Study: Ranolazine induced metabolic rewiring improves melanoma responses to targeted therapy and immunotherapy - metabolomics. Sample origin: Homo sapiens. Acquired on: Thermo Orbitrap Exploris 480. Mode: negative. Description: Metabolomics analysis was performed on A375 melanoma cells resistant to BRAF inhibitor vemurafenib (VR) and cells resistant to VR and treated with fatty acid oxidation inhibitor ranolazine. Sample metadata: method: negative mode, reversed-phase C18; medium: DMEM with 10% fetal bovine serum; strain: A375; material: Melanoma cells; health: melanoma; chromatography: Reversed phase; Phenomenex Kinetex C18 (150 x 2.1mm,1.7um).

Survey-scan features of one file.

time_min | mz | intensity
2.06 | 739.512 | 9.8e4
2.06 | 331.176 | 9.1e4
2.06 | 421.244 | 7.6e4
2.06 | 199.098 | 6.7e4
2.06 | 84.613 | 5.3e4
2.07 | 229.181 | 4.3e5
2.07 | 375.239 | 2.3e5
2.07 | 449.249 | 1.9e5
2.07 | 782.496 | 1.5e5
2.07 | 411.240 | 1.4e5
2.07 | 93.001 | 1.3e5
2.07 | 858.526 | 1.1e5
2.07 | 237.150 | 1.1e5
2.07 | 229.145 | 9.8e4
2.07 | 463.265 | 8.2e4
2.07 | 87.045 | 7.9e4
2.07 | 85.030 | 7.1e4
2.07 | 325.257 | 7.0e4
2.07 | 802.560 | 6.6e4
2.07 | 289.087 | 3.3e5
2.07 | 540.331 | 2.5e5
2.07 | 193.087 | 1.4e5
2.07 | 281.176 | 1.3e5
2.07 | 463.161 | 1.2e5
2.07 | 483.261 | 1.2e5
2.07 | 225.150 | 1.0e5
2.07 | 214.153 | 8.8e4
2.07 | 371.084 | 8.5e4
2.07 | 301.166 | 8.3e4
2.08 | 481.247 | 2.6e5
2.08 | 286.202 | 1.2e5
2.08 | 477.177 | 1.1e5
2.08 | 437.267 | 1.0e5
2.08 | 179.071 | 8.6e4
2.08 | 211.095 | 8.0e4
2.08 | 273.134 | 6.1e4
2.08 | 431.135 | 4.2e5
2.08 | 462.257 | 2.8e5
2.08 | 277.145 | 1.8e5
2.08 | 226.181 | 1.3e5
